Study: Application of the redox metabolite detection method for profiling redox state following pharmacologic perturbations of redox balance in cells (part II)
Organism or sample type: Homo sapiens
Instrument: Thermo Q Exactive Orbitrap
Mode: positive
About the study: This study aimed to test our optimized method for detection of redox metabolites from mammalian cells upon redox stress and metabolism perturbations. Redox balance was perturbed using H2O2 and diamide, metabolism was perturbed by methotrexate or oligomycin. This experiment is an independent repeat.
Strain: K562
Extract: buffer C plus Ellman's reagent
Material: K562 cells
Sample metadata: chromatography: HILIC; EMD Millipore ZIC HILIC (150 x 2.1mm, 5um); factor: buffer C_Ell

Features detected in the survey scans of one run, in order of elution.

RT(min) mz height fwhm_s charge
11.46 404.025 3.2e5 20 -
11.46 243.073 2.5e5 24 -
11.46 204.147 1.3e5 20 -
11.46 426.007 7.0e4 22 -
11.50 442.146 5.8e5 15 1
11.50 208.982 3.5e5 20 -
11.50 290.145 2.6e5 13 -
11.50 295.093 1.5e5 15 -
11.50 768.079 1.3e5 15 -
11.50 464.128 1.1e5 15 -
11.50 263.087 1.1e5 24 -
11.50 252.992 8.9e4 22 -
11.50 368.063 8.9e4 17 -
11.50 184.082 8.1e4 13 -
11.50 262.139 7.8e4 20 -
11.50 373.552 7.3e4 17 -
11.50 328.940 5.4e4 11 -
11.50 213.159 4.8e4 37 -
11.54 304.161 3.0e5 13 -
11.54 230.964 1.6e5 20 -
11.54 336.140 1.1e5 9 -
11.54 291.082 9.3e4 9 -
11.54 276.155 7.9e4 11 -
11.54 212.087 7.0e4 11 -
11.54 111.055 5.3e4 31 -
11.54 157.133 5.2e4 15 -
11.57 206.055 1.2e5 52 -
11.57 181.008 1.1e5 24 -
11.57 265.055 6.0e4 22 -
11.57 372.951 6.0e4 20 -
11.57 174.992 5.5e4 57 -
11.57 430.862 5.1e4 13 -
11.61 617.822 2.9e5 33 -
11.61 645.131 2.8e5 15 1
11.61 323.069 1.3e5 17 -
11.61 617.697 1.1e5 26 -
11.61 291.639 6.2e4 70 -
11.65 617.947 4.2e5 33 -
11.65 340.267 2.0e5 100 -
11.65 448.363 8.5e4 96 -
11.65 712.149 6.9e4 7 -
11.65 380.857 6.3e4 20 -
11.65 290.268 5.7e4 24 -
11.65 189.179 5.7e4 26 -
11.65 129.066 4.9e4 13 -
11.68 142.948 5.8e5 28 -
11.68 262.906 2.4e5 24 -
11.68 192.050 1.7e5 15 -
11.68 340.080 1.6e5 13 -
11.68 218.984 1.1e5 33 -
11.68 705.795 9.1e4 13 -
11.68 203.006 8.1e4 24 -
11.68 382.865 7.5e4 17 -
11.68 300.891 6.0e4 17 -
11.68 148.080 5.3e4 26 -
11.68 240.924 5.3e4 24 -
11.72 618.073 3.3e5 37 -
11.72 467.996 2.2e5 20 -
11.72 618.324 1.9e5 26 -
11.72 164.930 1.3e5 24 -
11.72 330.008 1.2e5 189 -
11.72 712.221 1.0e5 17 -
11.72 618.448 8.7e4 28 -
11.72 823.593 6.7e4 15 -
11.72 154.086 6.4e4 92 -
11.72 275.934 6.0e4 26 -
11.72 489.964 5.7e4 15 -
11.72 300.201 5.1e4 20 -
11.72 371.265 5.1e4 15 -
11.72 261.242 4.9e4 15 -
11.72 823.761 4.8e4 15 -
11.76 205.154 7.6e5 15 1
11.76 201.984 2.4e5 13 -
11.76 184.181 7.7e4 144 -
11.76 212.106 6.6e4 9 -
11.76 166.107 6.2e4 105 -
11.76 374.063 5.9e4 61 -
11.76 128.070 5.5e4 120 -
11.76 354.866 5.3e4 20 -
11.76 177.113 5.2e4 46 -
11.76 136.931 4.7e4 26 -
11.79 146.165 5.2e5 28 1
11.79 168.990 3.7e5 13 -
11.79 238.038 2.6e5 13 -
11.79 212.953 2.1e5 11 -
11.79 706.225 2.0e5 37 -
11.79 158.165 1.9e5 44 -
11.79 150.979 1.9e5 11 -
11.79 190.971 1.8e5 13 -
11.79 706.082 1.8e5 33 -
11.79 705.939 1.7e5 33 -
11.79 706.368 1.5e5 35 -
11.79 175.119 1.0e5 28 -
11.79 712.008 8.4e4 15 -
11.79 129.139 6.6e4 31 -
11.79 128.953 5.3e4 15 -
11.79 265.179 5.2e4 57 -
11.79 167.107 4.8e4 28 -
11.81 308.080 6.2e4 12 -
11.83 307.082 8.5e5 15 2
11.83 635.140 8.1e5 11 1
11.83 454.096 3.5e5 13 1
11.83 234.077 3.4e5 33 -
11.83 618.198 2.7e5 31 -
11.83 619.165 2.1e5 13 1
11.83 657.123 1.5e5 13 -
11.83 309.165 1.1e5 15 -
11.83 612.070 9.0e4 9 -
11.83 476.078 8.9e4 11 -
11.83 466.013 7.8e4 28 -
11.83 310.086 6.3e4 11 -
11.83 152.128 6.1e4 24 -
11.83 669.078 5.8e4 9 -
11.83 712.148 5.2e4 9 -
11.83 576.410 4.8e4 28 -
11.86 277.102 5.4e5 13 1
11.86 590.089 2.9e5 13 -
11.86 147.113 2.1e5 15 -
11.86 711.935 1.5e5 9 -
11.86 259.092 1.2e5 13 -
11.86 766.853 9.5e4 11 -
11.86 706.511 9.5e4 15 -
11.86 298.187 7.8e4 17 -
11.86 445.034 6.8e4 37 -
11.86 129.102 5.9e4 9 -
11.86 172.097 5.3e4 46 -
11.90 642.880 9.9e4 11 -
11.90 544.903 7.6e4 9 -
11.90 724.879 7.1e4 11 -
11.90 139.018 6.2e4 120 -
11.90 164.128 5.8e4 26 -
11.94 604.922 2.7e5 17 1
11.94 620.899 1.7e5 17 -
11.94 626.902 1.3e5 17 -
11.94 322.076 1.2e5 11 -
11.94 184.064 9.7e4 13 -
11.94 702.898 7.7e4 11 -
11.94 319.077 6.2e4 11 -
11.94 285.069 6.0e4 13 -
11.94 150.027 5.2e4 83 -
11.97 506.944 1.1e6 15 1
11.97 245.076 6.0e5 15 1
11.97 563.948 3.3e5 13 -
11.97 524.955 2.4e5 15 -
11.97 522.922 1.9e5 15 -
11.97 530.033 1.0e5 20 -
11.97 257.153 1.0e5 68 -
11.97 540.933 1.0e5 15 -
11.97 97.029 8.6e4 17 -
11.97 97.027 6.7e4 17 -
11.97 253.102 6.6e4 31 -
11.97 828.924 6.1e4 11 -
11.97 172.133 5.5e4 68 -
12.01 709.934 1.1e6 37 -
12.01 709.790 7.8e5 39 1
12.01 249.071 6.7e5 13 1
12.01 444.031 6.3e5 35 -
12.01 547.972 5.4e5 15 1
12.01 710.363 5.1e5 39 -
12.01 194.084 4.3e5 152 1
12.01 528.942 3.9e5 20 -
12.01 523.971 3.0e5 20 1
12.01 262.050 2.5e5 46 -
12.01 968.943 1.9e5 11 -
12.01 212.084 1.4e5 37 -
12.01 422.035 1.4e5 15 -
12.01 990.918 1.3e5 13 -
12.01 499.002 8.5e4 15 -
12.01 215.094 8.4e4 35 -
12.01 285.184 7.7e4 13 -
12.01 125.000 5.8e4 24 -
12.01 167.107 5.4e4 9 -
12.01 178.122 5.1e4 17 -
12.01 153.091 4.8e4 26 -
12.05 828.088 3.4e5 39 -
12.05 288.084 1.3e5 15 -
12.05 417.970 9.1e4 15 -
12.05 648.887 8.6e4 17 -
12.05 190.034 4.8e4 15 -
12.08 259.021 6.4e5 17 -
12.08 310.008 5.0e5 11 -
12.08 292.982 3.2e5 11 -
12.08 621.819 2.8e5 31 -
12.08 621.940 2.4e5 15 1
12.08 338.039 2.1e5 11 -
12.08 277.031 2.1e5 17 -
12.08 322.089 2.0e5 13 -
12.08 299.013 1.9e5 20 -
12.08 723.929 1.5e5 11 -
12.08 212.043 1.3e5 17 -
12.08 637.916 1.1e5 11 -
12.08 314.964 1.1e5 11 -
12.08 723.785 1.1e5 15 -
12.08 204.087 1.1e5 17 -
12.08 140.995 8.3e4 13 -
12.08 868.932 8.0e4 13 -
12.08 218.975 7.3e4 15 -
12.12 142.938 3.1e5 17 -
12.12 243.026 2.9e5 13 -
12.12 710.507 2.8e5 37 -
12.12 824.970 2.7e5 13 1
12.12 264.071 2.3e5 11 -
12.12 621.067 2.3e5 35 -
12.12 846.949 2.0e5 17 -
12.12 828.589 2.0e5 41 -
12.12 225.016 1.8e5 13 -
12.12 137.983 1.7e5 11 -
12.12 212.087 1.5e5 17 -
12.12 152.057 1.5e5 13 -
12.12 724.072 1.3e5 13 -
12.12 262.887 1.3e5 13 -
12.12 212.105 1.2e5 17 -
12.12 340.019 1.2e5 20 -
12.12 207.005 9.6e4 11 -
12.12 292.942 7.8e4 9 -
12.12 358.029 7.6e4 9 -
12.12 257.932 7.5e4 9 -
12.12 366.909 6.2e4 9 -
12.12 862.917 6.1e4 9 -
12.12 133.061 5.4e4 13 -
12.12 447.347 4.8e4 17 -
12.16 210.061 1.1e6 11 1
12.16 386.061 5.7e5 11 1
12.16 709.647 3.5e5 41 1
12.16 482.934 2.6e5 13 -
12.16 193.034 2.4e5 11 -
12.16 127.039 1.8e5 20 -
12.16 175.024 1.6e5 11 -
12.16 139.002 1.6e5 11 -
12.16 147.029 1.6e5 11 -
12.16 364.202 1.2e5 15 -
12.16 400.969 1.1e5 15 -
12.16 378.959 1.0e5 11 -
12.16 129.018 1.0e5 13 -
12.16 184.081 7.9e4 24 -
12.16 724.358 6.8e4 9 -
12.16 505.069 6.1e4 28 -
12.16 309.128 6.1e4 11 -
12.16 383.217 5.4e4 26 -
12.19 621.443 7.5e5 37 -
12.19 621.318 7.4e5 37 -
12.19 828.256 3.7e5 54 -
12.19 621.693 3.6e5 39 -
12.19 828.423 2.9e5 37 -
12.19 680.998 2.3e5 13 -
12.19 702.980 2.2e5 15 -
12.19 320.061 9.6e4 11 -
12.19 618.323 8.1e4 17 -
12.19 384.077 5.4e4 9 -
12.23 710.220 7.2e5 39 -
12.23 238.092 3.7e5 15 -
12.23 823.986 1.5e5 13 -
12.23 256.030 1.3e5 22 -
12.23 212.106 1.1e5 17 -
12.23 724.961 1.0e5 20 -
12.23 297.056 1.0e5 20 -
12.23 340.063 6.7e4 11 -
12.23 184.082 6.2e4 9 -
12.23 157.133 5.5e4 52 -
12.23 143.107 5.2e4 48 -
12.23 440.962 4.8e4 20 -
12.26 621.568 5.9e5 37 -
12.26 505.974 4.0e5 20 -
12.26 827.921 2.7e5 44 -
12.26 845.965 1.6e5 15 -
12.26 828.757 1.1e5 33 -
12.26 827.754 9.6e4 31 -
12.26 404.025 9.1e4 20 -
12.26 112.050 9.0e4 24 -
12.26 867.948 6.5e4 13 -
12.26 238.180 6.3e4 98 -
12.26 230.990 6.1e4 11 -
12.26 625.922 5.4e4 9 -
12.26 546.987 5.3e4 20 -
12.26 272.007 5.3e4 9 -
12.26 90.091 5.0e4 41 -
12.30 621.192 5.9e5 37 -
12.30 505.960 4.6e5 20 -
12.30 606.084 4.0e5 15 1
12.30 521.938 1.3e5 20 -
12.30 191.164 1.2e5 524 -
12.30 527.940 7.6e4 13 -
12.34 628.065 9.7e4 13 -
12.34 374.062 6.0e4 26 -
12.34 213.159 5.0e4 33 -
12.34 434.334 4.9e4 15 -
12.37 185.128 2.0e5 22 -
12.37 257.153 7.9e4 20 -
12.37 282.221 5.0e4 65 -
12.37 123.117 4.8e4 24 -
12.37 290.268 4.7e4 50 -
12.41 369.249 1.1e6 20 1
12.41 306.092 2.6e5 13 -
12.41 353.003 2.3e5 26 1
12.41 191.139 1.9e5 15 -
12.41 371.013 1.8e5 22 -
12.41 495.075 1.3e5 20 -
12.41 616.080 1.2e5 15 -
12.41 328.074 1.1e5 9 -
12.41 527.956 9.2e4 30 -
12.41 617.063 7.4e4 13 -
12.45 344.184 3.2e5 15 -
12.45 70.065 2.6e5 22 -
12.45 933.775 1.7e5 20 -
12.45 744.679 1.0e5 7 -
12.45 177.061 8.9e4 17 -
12.45 392.995 8.1e4 33 -
12.45 517.057 7.2e4 15 -
12.45 218.984 5.6e4 15 -
12.45 447.346 4.8e4 28 -
12.48 155.079 3.0e5 17 -
12.48 933.663 1.3e5 11 -
12.48 275.037 6.8e4 13 -
12.52 236.998 1.6e5 39 -
12.52 179.128 9.2e4 22 -
12.55 828.755 1.1e5 11 -
12.55 406.948 1.0e5 39 -
12.55 383.013 7.0e4 24 -
12.55 884.631 6.3e4 11 -
12.59 424.101 6.7e5 13 1
12.59 357.249 4.3e5 26 1
12.59 933.607 1.4e5 9 -
12.59 446.084 1.0e5 13 -
12.59 261.120 8.5e4 48 -
12.59 125.036 5.0e4 28 -
12.63 189.134 4.8e5 24 -
12.63 827.754 9.4e4 7 -
12.63 216.019 5.8e4 22 -
12.66 384.966 3.1e5 43 -
12.66 988.644 2.0e5 11 -
12.66 988.526 1.8e5 24 -
12.66 933.720 1.3e5 33 -
12.66 988.821 8.4e4 15 -
12.66 714.641 6.9e4 11 -
12.66 406.145 6.0e4 11 -
12.70 933.665 1.0e5 13 -
12.70 316.188 7.7e4 24 -
12.70 157.170 7.4e4 57 -
12.74 144.102 6.2e5 20 -
12.74 320.001 4.0e5 24 1
12.74 442.959 2.5e5 15 1
12.74 477.968 1.9e5 17 -
12.74 304.023 1.7e5 20 -
12.74 181.990 1.6e5 22 -
12.74 988.467 1.5e5 7 -
12.74 363.923 1.4e5 35 -
12.74 284.991 9.6e4 20 -
12.74 458.922 9.4e4 20 -
12.74 988.409 9.0e4 11 -
12.74 176.961 8.0e4 22 -
12.74 220.925 6.9e4 20 -
12.74 291.639 6.5e4 35 -
12.74 72.081 5.9e4 54 -
12.74 353.935 5.1e4 13 -
12.74 193.095 4.8e4 15 -
12.74 382.956 4.8e4 15 -
12.77 142.948 5.0e5 59 -
12.77 206.055 2.9e5 22 -
12.77 278.974 2.2e5 24 -
12.77 933.831 2.0e5 11 -
12.77 499.950 1.9e5 20 -
12.77 376.951 1.7e5 24 -
12.77 296.985 1.5e5 22 -
12.77 483.972 9.0e4 17 -
12.77 259.939 8.4e4 17 -
12.77 345.050 8.4e4 20 -
12.77 183.110 8.3e4 15 -
12.77 398.933 7.8e4 24 -
12.77 154.086 6.4e4 30 -
12.77 203.052 6.3e4 20 -
12.77 413.078 5.8e4 13 -
12.77 476.935 5.6e4 13 -
12.77 322.034 5.3e4 15 -
12.81 464.940 2.1e5 22 -
12.81 988.703 1.9e5 28 -
12.81 988.762 1.7e5 13 -
12.81 175.144 1.5e5 26 -
12.81 988.880 1.2e5 9 -
12.81 177.102 1.0e5 46 -
12.81 436.942 9.8e4 15 -
12.81 638.972 8.1e4 13 -
12.81 360.973 7.2e4 24 -
12.81 578.883 6.8e4 17 -
12.81 679.898 6.8e4 17 -
12.81 454.952 6.0e4 17 -
12.81 141.091 5.0e4 43 -
12.81 112.112 4.9e4 15 -
12.84 234.077 8.7e5 28 1
12.84 160.076 4.6e5 39 1
12.84 130.086 3.7e5 15 -
12.84 243.157 1.6e5 22 2
12.84 988.585 1.5e5 22 -
12.84 884.576 1.1e5 11 -
12.84 270.148 7.9e4 37 -
12.84 232.042 6.5e4 20 -
12.84 383.217 5.4e4 22 -
12.84 538.163 5.4e4 39 -
12.84 399.346 5.0e4 37 -
12.88 290.268 6.3e4 9 -
12.88 319.160 4.9e4 20 -
